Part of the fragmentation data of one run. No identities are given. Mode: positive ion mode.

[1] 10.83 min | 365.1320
365.132   794
363.188   51
243.102   44
226.950   239
161.020   91
158.963   557
90.976   999

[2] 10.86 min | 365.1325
365.133   831
363.211   66
363.180   43
243.100   44
226.949   272
161.017   111
158.964   707
90.976   999

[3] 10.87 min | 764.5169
764.517   999
762.252   11
762.000   6
761.748   7
761.504   7
744.827   10
741.495   12
741.157   15
740.817   12
737.492   9
554.365   8
525.845   6
496.321   12
467.807   8
447.290   8
409.258   11
380.245   8
352.895   8
226.950   44
218.919   11
216.919   11
158.963   9

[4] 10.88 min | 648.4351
648.434   999
629.755   24
629.417   29
629.086   85
628.753   85
628.415   10
628.072   8
621.409   6
447.287   7
389.249   9
338.106   36
337.102   244
337.030   6
265.959   10
226.950   32
158.963   18
90.976   11

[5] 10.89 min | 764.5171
764.517   999
762.253   9
762.014   9
761.752   11
745.169   11
741.492   11
741.159   12
740.827   15
737.498   6
679.447   6
554.367   6
525.346   9
496.326   10
467.307   19
438.783   6
438.278   16
409.263   8
352.894   8
226.949   36
218.915   7
216.921   14
158.964   9

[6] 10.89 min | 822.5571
822.559   999
820.779   12
820.528   18
820.204   17
819.875   46
819.539   74
819.478   17
819.206   121
818.873   40
804.869   10
804.527   14
803.517   14
764.851   15
764.521   18
554.371   11
496.318   15
438.784   10
438.286   12
265.959   16
226.949   40
216.920   13
158.966   16

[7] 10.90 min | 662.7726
662.773   999
660.957   48
660.584   49
660.439   84
659.926   75
659.430   89
638.076   43
621.419   42
563.376   60
505.322   47
467.307   43
447.292   61
389.246   51
351.223   47
265.963   97
226.949   270
216.922   74
197.978   40
175.133   61
158.963   123
129.989   56
117.091   53

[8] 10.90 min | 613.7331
613.738   999
610.425   38
343.215   56
308.295   73
307.312   120
226.951   145
226.017   38
218.918   41
216.920   101
205.081   34
204.058   36
158.962   70
158.031   39
135.002   53
90.977   36

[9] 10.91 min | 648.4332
648.433   999
629.424   7
629.087   21
628.752   19
628.087   7
505.327   5
467.305   7
447.290   10
389.249   7
338.106   7
337.102   82
226.949   15
158.963   9

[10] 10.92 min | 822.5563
822.558   999
820.785   23
820.533   30
820.287   12
820.209   17
820.038   16
819.874   53
819.538   80
819.204   94
818.868   70
804.522   16
804.187   14
764.500   19
612.404   11
554.367   10
525.343   11
496.321   14
467.304   14
438.282   10
226.950   48
216.921   15
158.962   23

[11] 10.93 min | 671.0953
669.433   33
669.372   27
667.936   59
667.684   38
653.174   27
649.777   54
649.437   247
649.104   307
648.767   602
648.697   43
648.434   879
648.340   35
648.100   999
647.763   84
647.428   53
265.959   141
226.950   216
216.921   40
197.970   52
164.919   27
158.962   91
129.989   76

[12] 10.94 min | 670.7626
668.434   36
667.942   58
667.680   96
667.451   48
653.176   22
649.766   25
649.439   110
649.103   313
648.769   593
648.578   26
648.435   999
648.100   864
648.035   38
647.760   51
647.432   49
265.959   61
226.950   170
216.918   34
197.973   28
158.963   95
129.988   36
90.977   23

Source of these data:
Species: Homo sapiens
MS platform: impact
Preparation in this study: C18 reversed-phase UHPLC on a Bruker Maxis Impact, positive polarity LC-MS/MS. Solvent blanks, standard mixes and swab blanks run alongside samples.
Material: Urine
Method: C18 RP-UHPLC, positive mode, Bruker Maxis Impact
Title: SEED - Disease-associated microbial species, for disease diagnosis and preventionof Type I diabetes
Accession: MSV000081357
